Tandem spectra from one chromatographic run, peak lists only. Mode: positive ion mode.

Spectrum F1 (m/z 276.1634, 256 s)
94.063 4
130.064 8
146.063 6
147.069 5
159.069 27
160.069 22
161.081 5
162.053 14
172.074 9
173.086 6
174.070 4
175.063 92
176.064 22
186.091 30
188.070 8
190.070 4
202.087 15
203.095 6
230.118 4
273.199 10
274.182 100
276.162 26

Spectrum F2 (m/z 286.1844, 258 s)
130.067 5
146.062 5
156.082 7
158.058 18
159.069 58
160.076 10
162.054 29
172.076 18
173.083 7
174.055 7
175.061 38
176.069 7
183.068 23
184.076 40
185.082 10
186.069 5
188.072 7
198.092 50
199.092 7
212.107 7
284.198 6
286.180 100

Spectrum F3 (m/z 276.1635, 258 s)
132.041 4
144.043 4
146.059 4
147.070 12
159.068 42
160.073 19
162.056 13
163.057 4
172.076 17
173.081 7
175.063 57
176.067 6
186.089 6
188.069 19
189.078 5
202.086 13
214.117 7
230.118 3
256.175 3
273.201 13
274.182 100
276.162 17

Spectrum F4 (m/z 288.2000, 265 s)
116.049 3
130.067 3
146.060 5
158.061 10
159.069 46
160.072 6
162.056 19
172.076 14
173.082 3
174.057 3
175.064 12
176.070 5
183.068 8
184.076 16
185.081 8
186.088 12
188.073 4
198.091 12
199.094 7
212.108 4
286.182 36
288.198 100

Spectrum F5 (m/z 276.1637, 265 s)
130.072 4
146.064 6
147.064 4
148.072 5
159.070 13
160.071 11
161.079 5
162.044 2
172.078 5
173.081 4
175.064 42
176.066 12
186.093 4
187.101 6
188.071 23
189.079 4
190.088 2
230.130 4
256.170 2
273.204 29
274.184 100
276.166 4

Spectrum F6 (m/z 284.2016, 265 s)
146.062 17
156.081 16
158.061 31
159.068 93
160.074 18
162.055 36
172.076 39
174.056 10
175.064 28
176.073 10
183.070 38
184.076 100
185.083 21
186.061 31
188.072 14
198.091 100
199.097 23
202.087 12
212.110 26
226.126 20
240.139 20
284.199 23

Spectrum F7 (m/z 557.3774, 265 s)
146.055 7
162.059 8
172.070 7
183.068 8
184.079 6
185.083 9
199.092 7
214.105 7
217.138 9
226.120 8
263.123 8
270.185 98
271.191 33
272.200 100
273.209 41
274.198 6
286.185 75
287.193 10
288.194 57
289.205 7
296.195 7
298.218 7

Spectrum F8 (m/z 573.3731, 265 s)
146.062 8
178.041 4
186.091 6
201.075 4
263.123 4
270.190 5
284.202 4
286.180 100
287.183 14
288.198 49
289.196 31
298.085 6
300.212 5
302.170 5
304.113 5
317.132 5
331.073 5
436.807 9
478.202 4
509.330 4

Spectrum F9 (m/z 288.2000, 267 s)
130.065 3
146.061 3
158.060 7
159.068 39
160.073 5
162.056 13
172.076 11
173.082 2
175.063 9
176.070 3
183.069 6
184.076 21
185.083 5
186.087 10
188.070 5
198.091 18
199.096 4
212.105 3
226.123 3
240.140 3
286.181 26
288.197 100

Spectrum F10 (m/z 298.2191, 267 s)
158.064 14
159.071 27
160.073 9
162.050 8
172.076 26
173.077 26
176.073 7
177.039 6
183.066 8
184.073 9
185.087 7
186.093 6
188.076 6
196.081 5
197.085 5
212.104 5
214.124 5
226.123 7
227.102 5
230.118 6
296.204 8
298.216 100

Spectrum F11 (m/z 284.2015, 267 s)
146.061 15
156.081 10
158.060 38
159.069 56
160.078 12
162.055 23
172.075 24
174.056 10
175.062 26
183.068 28
184.077 100
185.083 28
186.063 22
188.072 17
198.092 99
199.097 14
202.089 12
212.106 22
226.124 18
240.140 16
268.172 11
284.201 20

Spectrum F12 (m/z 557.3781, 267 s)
160.071 4
172.070 5
184.070 6
186.090 5
203.096 4
260.153 5
270.187 90
271.194 19
272.201 47
273.210 11
284.197 4
286.180 100
287.187 25
288.195 56
289.197 8
301.096 5
313.126 4
322.340 4
384.795 6
385.871 7
552.559 5
555.875 7

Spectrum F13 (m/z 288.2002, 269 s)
146.060 3
158.060 8
159.069 31
160.073 5
162.055 13
172.075 11
173.081 2
174.058 2
175.063 10
176.069 3
183.069 7
184.075 16
185.081 5
186.087 14
188.072 3
198.091 20
199.096 4
212.108 4
226.122 2
240.140 3
286.181 29
288.197 100

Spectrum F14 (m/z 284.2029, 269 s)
146.058 9
156.081 12
158.059 21
159.068 44
160.074 12
162.056 20
172.076 32
174.059 13
175.063 13
176.072 12
183.069 35
184.076 87
185.081 23
186.060 22
188.071 11
198.091 100
199.098 13
200.073 9
212.105 17
226.125 13
240.139 16
284.199 11

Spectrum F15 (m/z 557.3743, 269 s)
109.097 5
159.073 8
162.053 4
174.057 4
186.055 4
198.086 5
210.224 4
270.074 4
270.184 100
271.186 33
272.203 78
272.720 5
273.208 12
284.203 10
286.176 53
287.182 23
288.192 69
289.203 15
303.145 6
321.905 5
438.179 6
460.266 4

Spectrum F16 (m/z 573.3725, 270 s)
162.061 3
175.065 3
188.069 5
198.094 3
252.276 3
260.070 3
264.209 4
272.200 3
286.080 3
286.180 100
287.185 24
288.195 76
289.195 22
290.126 3
298.217 3
299.218 3
300.194 3
312.167 3
314.209 3
352.230 3
372.257 4
570.365 3

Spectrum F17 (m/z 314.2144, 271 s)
104.051 6
116.049 9
120.044 6
146.064 7
151.151 6
158.058 15
159.070 18
162.056 10
172.073 14
174.057 16
175.065 21
176.067 11
183.068 8
184.076 24
185.092 7
188.068 10
200.064 7
213.126 7
263.122 8
297.193 8
312.197 15
314.210 100

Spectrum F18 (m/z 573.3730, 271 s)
159.073 5
198.085 8
245.159 4
258.254 4
272.204 9
273.210 5
284.203 7
285.192 4
286.180 100
287.184 27
288.085 5
288.197 82
289.196 15
289.974 5
298.223 4
310.177 5
313.193 4
318.654 5
339.029 5
357.148 4
372.416 6
424.031 4

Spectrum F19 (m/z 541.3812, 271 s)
158.053 4
159.065 2
172.075 2
184.069 3
185.079 4
186.090 2
270.185 100
271.190 22
271.952 2
272.200 67
273.200 14
496.719 2

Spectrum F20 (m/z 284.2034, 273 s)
146.059 10
156.081 10
158.060 21
159.068 38
160.076 12
162.056 21
170.067 6
172.077 24
174.053 8
175.061 25
176.070 7
183.068 24
184.077 83
185.082 8
186.061 24
188.070 15
198.092 100
199.098 9
212.106 19
226.123 11
240.138 15
284.201 36

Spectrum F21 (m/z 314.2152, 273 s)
129.034 18
130.064 20
158.058 32
159.066 100
160.074 28
162.060 42
172.077 57
173.083 23
175.067 62
176.073 19
184.076 61
185.083 31
186.059 23
189.073 17
192.094 18
196.075 20
198.091 22
200.071 16
202.079 15
227.957 49
296.194 20
312.191 41

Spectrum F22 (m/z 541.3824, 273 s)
270.185 97
271.190 17
272.200 100
273.203 18
274.257 2

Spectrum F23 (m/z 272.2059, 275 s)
130.065 1
158.060 1
159.069 26
160.072 5
168.081 2
172.077 16
173.081 3
184.077 13
185.084 9
186.090 4
198.092 1
199.094 1
270.187 17
272.203 100

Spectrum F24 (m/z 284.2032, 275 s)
130.068 8
146.059 21
158.060 14
159.069 60
160.073 15
162.055 26
171.069 8
172.075 33
174.055 15
175.062 56
183.067 40
184.076 77
185.082 43
186.059 60
188.069 10
198.091 100
199.094 21
200.075 8
202.085 11
212.105 17
240.138 10
284.202 29

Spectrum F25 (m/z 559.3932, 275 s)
162.057 2
270.183 26
271.191 6
272.201 100
273.203 20
281.837 3
286.185 5
287.183 5
288.197 72
289.201 13
290.211 2
291.199 2
298.222 2

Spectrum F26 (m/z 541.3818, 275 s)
172.070 4
185.083 4
219.171 3
269.262 6
270.187 34
270.273 2
271.186 8
272.200 100
273.201 13
286.199 3
288.196 2
371.190 3
389.133 2
450.378 3
512.094 3
538.387 2

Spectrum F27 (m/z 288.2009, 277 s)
144.047 1
146.061 2
147.068 2
158.060 4
159.069 27
160.072 4
162.055 10
163.059 1
172.075 8
173.081 2
175.063 10
176.069 3
184.077 2
186.090 11
188.071 4
189.076 1
198.092 1
200.104 2
214.121 1
270.184 2
286.182 6
288.198 100

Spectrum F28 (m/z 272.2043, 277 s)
130.067 1
145.053 1
146.058 1
158.055 1
159.068 29
160.072 4
168.082 1
172.076 21
173.080 3
174.054 1
175.064 3
184.077 12
185.084 11
186.081 1
188.069 1
198.091 1
214.115 1
270.185 16
272.201 100

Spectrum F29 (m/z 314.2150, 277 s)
144.040 6
146.062 9
158.061 18
159.068 61
160.077 12
162.053 12
172.076 40
175.062 17
176.067 11
183.067 12
184.075 24
188.062 6
196.077 8
198.091 8
202.088 5
210.089 9
212.104 6
216.107 14
272.205 5
296.203 12
312.203 6
314.214 100

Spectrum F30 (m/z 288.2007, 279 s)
130.066 1
146.062 2
147.068 2
158.060 2
159.069 23
160.071 3
162.056 8
163.057 1
172.076 7
173.082 2
175.064 11
176.068 2
184.077 1
186.090 10
187.092 1
188.073 3
198.092 1
200.105 1
214.122 2
270.184 1
286.183 4
288.198 100

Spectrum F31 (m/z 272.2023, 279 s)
93.052 2
121.010 1
130.071 3
147.070 3
155.055 2
157.086 2
159.069 40
160.073 6
161.068 1
172.074 22
173.079 2
174.083 2
175.064 4
176.067 3
184.076 40
185.083 19
186.085 6
188.067 3
198.092 2
199.103 1
270.187 32
272.201 100

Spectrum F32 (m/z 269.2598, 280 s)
123.116 3
128.983 3
130.064 3
145.051 3
159.068 36
160.080 4
162.053 3
168.083 14
172.077 27
173.084 7
174.077 4
175.060 4
184.076 100
185.085 56
186.088 19
187.100 4
188.069 4
198.092 6
200.114 4
212.107 6
242.146 3
245.080 4

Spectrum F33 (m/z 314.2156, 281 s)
158.061 10
159.069 58
160.074 10
162.056 11
172.075 37
173.078 5
174.058 8
175.064 15
176.068 12
183.065 8
184.076 21
185.084 7
186.092 7
188.070 13
196.077 8
197.080 5
198.090 11
200.096 6
202.084 7
212.108 5
296.202 11
314.212 100

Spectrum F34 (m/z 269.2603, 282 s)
105.074 6
131.069 6
152.856 5
158.054 7
159.069 36
160.069 5
168.080 22
170.061 5
171.068 7
172.076 51
173.080 18
174.057 4
184.075 100
185.081 59
186.089 14
187.091 8
188.078 5
198.088 10
199.096 4
200.111 4
214.133 6

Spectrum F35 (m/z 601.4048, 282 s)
158.062 4
161.081 4
173.083 5
230.118 5
241.164 4
270.190 4
285.218 4
286.177 5
288.198 40
289.199 10
290.227 4
296.203 5
310.177 15
311.185 8
312.193 16
313.189 20
313.363 4
314.211 100
315.217 13
324.231 4
470.427 6
517.155 5

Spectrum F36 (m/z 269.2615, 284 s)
92.046 8
120.065 4
153.022 4
158.061 6
158.174 4
159.069 43
160.079 8
168.092 6
172.078 57
182.094 6
183.059 12
183.180 5
184.076 100
185.082 62
186.087 20
190.903 5
198.095 11
201.093 8
213.089 7

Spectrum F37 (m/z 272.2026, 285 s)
146.066 6
147.069 7
159.068 57
160.072 14
161.065 5
168.080 6
170.069 3
172.078 49
173.079 8
174.054 4
175.067 5
176.073 4
184.076 26
185.083 22
186.081 13
187.075 4
188.065 4
198.086 7
214.124 3
226.104 5
270.184 37
272.201 100

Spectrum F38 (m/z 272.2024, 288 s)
145.047 5
146.054 4
159.067 49
160.070 8
168.076 3
172.080 14
173.080 9
175.063 14
184.076 37
185.083 24
186.079 13
188.069 5
198.086 3
199.092 3
247.210 3
254.296 3
270.184 36
272.200 100

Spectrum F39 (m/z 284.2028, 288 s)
146.062 10
147.065 6
159.072 6
162.055 3
172.075 11
174.057 6
175.063 30
176.068 3
184.075 11
185.080 2
186.056 100
187.057 7
188.069 17
189.079 4
198.090 6
200.073 10
201.077 4
202.090 5
203.090 3
214.095 3
284.200 25

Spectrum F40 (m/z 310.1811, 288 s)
105.042 8
144.043 21
146.064 18
158.066 10
159.072 19
162.059 10
172.074 12
174.061 6
175.060 12
176.068 13
183.063 10
184.074 100
185.086 32
186.090 28
188.069 13
190.050 6
196.070 13
199.094 7
210.091 9
233.165 8
272.153 7
294.169 7

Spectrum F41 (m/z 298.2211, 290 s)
130.067 1
145.053 2
158.059 2
159.068 30
160.074 4
161.076 1
172.077 32
173.081 5
175.064 1
184.074 3
185.082 2
186.091 4
196.080 2
198.089 3
199.099 1
200.102 1
210.088 1
212.113 1
224.108 1
226.124 2
296.200 4
298.218 100

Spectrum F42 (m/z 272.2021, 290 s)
104.051 5
130.064 5
146.054 6
156.089 4
157.181 5
158.062 9
159.068 34
160.061 7
162.053 5
168.084 8
170.061 4
172.075 27
175.062 12
177.055 4
184.074 33
185.082 29
186.069 6
198.103 5
204.105 4
214.086 6
270.186 49
272.200 100

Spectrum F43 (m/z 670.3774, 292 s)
84.047 19
85.028 19
135.113 16
153.133 30
171.135 26
189.015 22
203.096 21
211.126 24
245.030 17
275.052 18
286.177 20
312.089 16
315.109 87
331.119 15
333.115 18
354.135 17
357.186 25
381.259 100
503.248 65
520.219 16
527.321 60
538.247 18

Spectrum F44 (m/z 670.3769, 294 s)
85.025 25
95.048 12
153.124 41
171.063 12
171.139 36
172.145 19
203.019 14
211.130 58
221.024 16
227.092 18
245.037 18
275.125 12
315.103 98
317.131 19
333.106 19
355.136 13
357.186 28
381.258 100
409.168 13
410.175 13
503.246 27
527.315 49

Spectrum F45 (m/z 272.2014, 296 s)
158.061 7
159.068 37
160.094 6
162.053 6
168.078 10
172.074 38
173.086 9
175.061 18
184.075 24
185.085 58
186.090 22
188.061 8
198.112 10
200.070 10
228.102 10
260.163 5
270.185 72
272.201 100

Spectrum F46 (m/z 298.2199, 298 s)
130.065 2
145.055 1
146.062 1
159.069 24
160.075 3
168.075 3
172.079 17
173.082 3
174.091 1
183.070 3
184.076 24
185.082 17
186.092 9
196.072 1
198.092 3
199.095 2
210.090 1
211.099 3
226.123 1
241.065 1
296.202 7
298.217 100

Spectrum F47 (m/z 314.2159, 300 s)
146.061 10
147.067 5
158.059 4
159.069 19
160.076 6
162.053 6
172.074 9
174.056 7
175.063 29
176.066 10
183.069 4
184.075 9
188.069 31
189.077 7
198.088 5
199.091 3
202.087 3
212.112 3
240.138 3
296.207 3
312.225 8
314.212 100

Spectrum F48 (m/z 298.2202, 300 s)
117.081 4
145.054 4
146.060 6
159.069 82
160.069 10
168.079 6
170.061 5
172.076 47
173.079 13
174.056 6
183.064 7
184.076 100
185.083 37
186.088 13
196.075 5
198.094 5
199.104 4
210.095 6
212.104 7
214.123 4
240.136 4
296.199 14

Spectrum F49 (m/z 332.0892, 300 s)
107.969 7
135.120 7
137.016 7
143.108 7
153.132 6
168.072 7
169.078 19
175.059 6
179.065 7
180.066 13
181.062 8
196.089 100
197.091 19
211.056 6
213.051 34
214.054 13
215.048 15
219.161 7
225.041 7
314.216 9
329.225 14
332.085 94

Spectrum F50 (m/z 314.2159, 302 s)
146.059 8
147.068 5
158.058 2
159.069 14
162.057 3
172.076 10
174.053 6
175.063 31
176.068 4
183.065 3
184.076 10
185.081 2
186.082 5
188.071 29
189.076 4
198.091 9
199.091 3
202.088 3
212.107 3
245.100 2
312.229 10
314.212 100

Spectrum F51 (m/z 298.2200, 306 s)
118.063 1
146.062 1
157.838 1
158.056 2
159.069 30
160.072 3
168.083 5
171.060 1
172.078 19
173.080 5
175.065 1
184.077 40
185.083 27
186.090 8
198.095 7
199.097 1
200.107 1
214.136 1
228.131 1
298.219 100

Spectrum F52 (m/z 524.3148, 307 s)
69.080 9
83.091 12
129.056 18
140.985 9
153.129 20
154.120 12
158.993 10
160.072 10
169.049 33
171.135 35
172.146 9
175.026 11
203.100 12
211.130 44
251.155 12
288.198 10
298.228 10
347.047 12
355.048 10
357.189 100
381.260 63
382.253 9

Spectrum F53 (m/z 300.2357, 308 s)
159.069 25
160.075 2
168.079 2
172.075 16
173.080 3
184.076 23
185.083 13
186.090 8
198.092 3
298.219 47
300.233 100

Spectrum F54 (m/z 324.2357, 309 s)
137.099 7
146.031 8
156.076 7
159.070 24
160.078 18
170.070 9
172.076 66
173.080 12
176.107 11
184.077 29
185.091 9
186.095 8
187.092 8
190.036 7
198.091 47
199.096 12
200.109 9
217.157 9
219.058 9
229.143 7
263.154 8
324.233 100

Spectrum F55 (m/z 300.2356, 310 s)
159.068 23
160.075 3
168.079 2
172.076 16
173.082 4
184.076 17
185.082 11
186.089 6
298.217 55
300.232 100

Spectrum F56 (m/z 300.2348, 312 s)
130.064 1
156.164 1
158.057 1
159.069 20
160.067 1
168.083 1
169.089 1
172.077 12
173.084 3
174.063 1
175.062 2
183.068 1
184.076 10
185.084 3
186.090 2
198.093 1
200.102 2
212.114 1
228.138 1
298.217 25
298.348 1
300.233 100

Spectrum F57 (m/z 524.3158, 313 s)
112.993 6
153.127 40
161.017 8
169.067 6
171.139 7
191.044 6
211.130 90
219.020 12
245.108 14
257.109 7
263.044 9
269.112 7
281.136 16
287.117 6
305.125 7
357.190 79
381.261 100
382.267 9
391.249 10
392.182 7
409.176 14
433.244 7

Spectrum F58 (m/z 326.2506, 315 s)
146.020 4
158.059 6
159.069 22
160.073 6
162.054 8
172.076 53
173.083 13
175.062 6
179.038 4
183.067 14
184.076 25
185.086 8
186.091 17
190.038 8
198.093 23
199.099 6
212.104 8
241.967 4
254.154 6
310.205 6
324.235 65
326.249 100

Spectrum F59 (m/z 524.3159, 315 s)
114.107 5
135.118 11
153.126 26
171.141 19
172.137 6
187.055 7
211.132 55
221.034 6
245.037 7
245.106 17
257.112 6
263.114 12
269.103 11
287.119 10
305.128 18
317.141 12
352.243 6
357.188 90
358.193 7
381.261 100
382.281 12
409.176 8

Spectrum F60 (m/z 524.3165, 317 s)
85.031 7
109.104 8
129.128 8
135.117 7
140.984 6
153.130 17
169.047 10
171.142 17
187.052 10
209.080 7
211.130 85
245.100 10
263.052 17
270.190 7
301.074 8
313.092 8
357.190 77
358.189 12
379.249 8
381.263 100
382.251 7
391.173 7

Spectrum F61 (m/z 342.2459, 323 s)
155.071 3
158.062 10
159.068 26
162.054 3
163.061 3
172.078 14
175.065 5
176.068 3
184.076 10
186.089 7
188.067 6
196.072 3
198.092 4
200.106 3
228.110 3
230.129 2
252.143 3
254.153 5
300.201 3
324.232 8
340.233 6
342.244 100

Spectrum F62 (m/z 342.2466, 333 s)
120.037 6
159.074 31
172.075 18
173.066 9
175.065 29
177.064 5
184.070 12
186.093 12
188.074 12
189.076 5
200.114 7
228.102 6
230.123 6
235.105 6
244.143 6
266.150 5
301.240 5
324.223 9
340.122 6
340.252 5
342.244 100

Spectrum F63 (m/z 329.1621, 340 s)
134.839 12
159.067 51
160.069 19
161.049 19
168.080 19
172.074 30
173.080 40
182.991 15
184.079 30
187.092 15
195.076 16
202.098 19
207.030 20
219.086 16
219.218 14
227.217 17
230.109 17
245.100 22
273.142 23
326.250 100
326.377 16
327.256 56

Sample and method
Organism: Pseudomonas aeruginosa
Instrument: microTOF LC
Study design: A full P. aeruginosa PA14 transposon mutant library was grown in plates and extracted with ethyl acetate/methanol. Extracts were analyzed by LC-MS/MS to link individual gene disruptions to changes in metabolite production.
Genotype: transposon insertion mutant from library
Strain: PA14
Extract: ethyl acetate/methanol
Study: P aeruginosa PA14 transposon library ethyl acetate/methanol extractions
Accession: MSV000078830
